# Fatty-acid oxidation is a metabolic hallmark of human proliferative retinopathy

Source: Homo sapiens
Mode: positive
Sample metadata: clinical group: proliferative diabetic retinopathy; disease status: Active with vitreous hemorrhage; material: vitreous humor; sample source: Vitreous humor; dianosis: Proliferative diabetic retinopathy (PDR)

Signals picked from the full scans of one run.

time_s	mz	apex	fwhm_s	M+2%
283	304.129	4.9e5	5	-
283	307.026	1.3e5	5	-
283	182.067	4.4e5	5	-
283	331.105	3.1e5	5	-
283	77.039	1.5e5	7	-
284	226.107	1.9e5	8	-
284	371.101	1.6e5	53	-
284	199.083	1.4e5	10	-
284	203.047	1.2e5	5	-
284	159.065	1.1e5	8	-
285	214.084	2.8e5	7	-
285	353.087	1.7e5	6	-
285	104.107	9.7e4	15	-
285	225.123	9.3e4	7	-
285	180.052	1.2e5	12	-
286	180.065	6.5e5	6	-
286	357.279	2.1e5	7	-
286	161.096	1.3e5	54	-
287	98.984	1.7e5	4	-
287	282.279	1.8e5	7	-
287	212.992	1.2e5	4	-
287	591.314	9.3e4	8	-
288	214.094	2.9e5	21	-
288	203.047	1.8e5	7	-
288	126.022	1.6e5	4	-
288	432.033	1.2e5	12	-
288	188.092	1.1e5	9	-
288	390.139	2.5e5	9	-
288	223.081	1.9e5	14	-
288	204.086	1.9e5	11	-
288	201.160	1.8e5	6	-
288	255.098	1.7e5	6	-
288	190.090	1.4e5	5	-
288	437.193	1.1e5	10	-
289	85.028	6.6e5	9	-
289	145.049	5.4e5	9	-
289	97.028	3.7e5	10	-
289	127.039	3.7e5	10	-
289	163.060	2.4e5	11	-
289	169.049	1.7e5	13	-
289	187.060	1.4e5	12	-
289	390.105	1.3e5	14	-
289	154.123	1.3e5	15	-
289	173.081	1.2e5	27	-
289	77.039	1.1e5	3	-
289	140.068	1.1e5	14	-
289	172.133	1.1e5	13	-
289	760.578	9.9e4	6	-
289	198.097	1.3e6	8	-
289	180.087	8.9e5	8	-
289	365.105	5.0e5	16	-
289	313.100	2.6e5	9	-
289	203.057	2.3e5	8	-
289	162.076	2.2e5	11	-
289	170.027	1.9e5	95	-
289	203.056	1.7e5	6	-
289	142.004	1.6e5	58	-
289	233.956	1.0e5	7	-
290	109.028	1.5e5	9	-
290	167.091	1.4e5	7	-
290	114.066	1.2e5	6	-
290	433.154	9.3e4	3	-
290	144.065	9.4e5	9	-
290	383.116	3.8e5	9	-
290	221.063	1.7e5	11	-
290	350.030	1.1e5	7	-
291	244.079	1.1e6	9	-
291	165.983	4.9e5	10	-
291	214.084	3.3e5	14	-
291	195.102	2.5e5	56	-
291	219.026	1.8e5	10	-
291	200.044	1.3e5	8	-
291	625.519	1.0e5	3	-
291	294.003	1.0e5	10	-
291	575.503	1.0e5	5	-
291	320.019	9.3e4	8	-
291	627.535	1.1e6	3	11
291	410.051	8.0e5	5	-
291	229.988	4.4e5	10	-
291	215.016	4.2e5	15	-
291	290.009	3.8e5	6	-
291	395.095	3.6e5	8	-
291	354.072	3.6e5	4	-
291	283.104	3.3e5	7	-
291	577.519	2.4e5	4	-
291	178.991	1.6e5	8	-
291	125.964	1.5e5	7	-
291	317.020	1.5e5	10	-
291	692.522	1.2e5	6	-
292	303.095	1.2e6	7	-
292	239.994	8.5e5	5	38
292	275.993	6.4e5	13	-
292	79.021	5.4e5	3	-
292	391.102	4.5e5	15	-
292	283.126	3.3e5	7	-
292	305.085	2.0e5	7	-
292	170.056	1.1e5	5	-
292	302.009	1.1e5	6	-
292	302.098	1.1e5	6	-
292	191.998	1.0e5	10	-
292	166.991	1.0e5	10	-
292	167.070	9.4e4	28	-
292	335.006	2.8e5	5	-
292	215.089	2.4e5	40	-
292	599.503	2.0e5	3	-
292	203.058	2.0e5	4	-
292	281.030	1.7e5	11	-
292	133.086	1.5e5	10	-
292	337.004	1.4e5	4	-
292	429.173	1.4e5	6	-
292	87.044	1.3e5	51	-
292	170.045	1.0e5	7	-
293	281.113	1.4e6	7	-
293	261.145	8.6e5	6	-
293	265.118	6.9e5	3	-
293	123.092	6.8e5	16	-
293	257.113	2.1e5	6	-
293	256.175	1.4e5	7	-
293	269.088	1.2e5	6	-
293	127.112	9.5e4	53	-
293	324.080	3.7e5	7	-
293	77.039	1.4e5	6	-
293	199.054	9.5e4	36	-
294	138.043	3.6e5	5	-
294	142.086	1.9e5	6	-
294	304.098	1.7e5	8	-
294	151.096	1.6e5	106	-
294	214.155	1.6e5	15	-
294	112.050	1.1e5	9	-
294	105.037	9.9e4	9	-
294	79.021	9.7e5	5	-
294	160.097	9.1e5	6	-
294	189.087	1.5e5	5	-
294	279.048	1.4e5	13	-
294	331.063	1.4e5	5	-
294	603.535	1.1e5	4	-
295	277.089	5.5e5	6	-
295	120.065	1.5e5	12	-
295	122.024	1.3e5	5	-
295	244.093	1.3e5	5	-
295	140.034	1.2e5	5	-
295	160.025	1.2e5	5	-
296	291.070	9.2e5	5	-
296	233.063	5.6e5	6	-
296	175.002	2.4e5	5	-
296	182.104	1.2e5	3	-
296	200.054	1.1e5	4	-
296	259.104	4.6e5	6	-
296	133.101	1.5e5	7	-
296	127.061	1.4e5	6	-
296	169.035	1.1e5	6	-
296	261.095	1.0e5	5	-
297	309.048	1.1e5	4	-
298	187.058	1.1e5	6	-
298	207.059	1.1e5	24	-
298	173.081	1.0e5	7	-
298	211.069	9.3e4	6	-
298	199.108	3.1e5	6	-
298	281.086	2.9e5	6	-
298	266.075	2.1e5	5	-
299	123.092	7.0e5	23	-
299	159.030	4.7e5	7	-
299	175.058	1.4e5	5	-
299	214.084	2.7e5	17	-
300	449.149	3.2e5	3	-
300	185.092	1.5e5	6	-
300	466.176	1.3e5	3	-
301	217.107	7.4e5	32	-
301	212.074	3.9e5	101	-
301	184.058	1.7e5	8	-
301	174.112	3.8e5	5	-
301	128.107	2.7e5	8	-
301	156.102	9.8e4	5	-
302	301.139	1.2e5	5	-
302	114.091	9.0e5	48	-
303	187.144	1.3e5	5	-
303	236.998	1.1e5	21	-
303	136.039	1.3e6	2	-
303	159.030	4.5e5	8	-
303	358.143	3.6e5	6	-
304	154.069	8.5e5	2	-
304	335.067	6.4e5	6	5
304	192.105	2.0e5	6	-
305	268.104	1.5e6	6	-
305	464.191	2.2e5	12	-
305	77.039	1.3e5	6	-
306	177.066	4.1e5	5	-
308	153.069	1.0e5	4	-
308	364.121	9.3e4	4	-
308	451.164	4.4e5	4	-
308	109.032	3.5e5	2	-
308	298.114	2.1e5	5	-
309	257.074	1.5e6	7	-
309	273.048	2.4e5	7	-
309	183.113	2.3e5	5	-
309	320.096	1.7e5	6	-
310	166.072	2.1e5	5	-
310	146.980	1.4e6	36	-
311	109.032	8.3e5	4	-
311	189.073	1.6e5	12	-
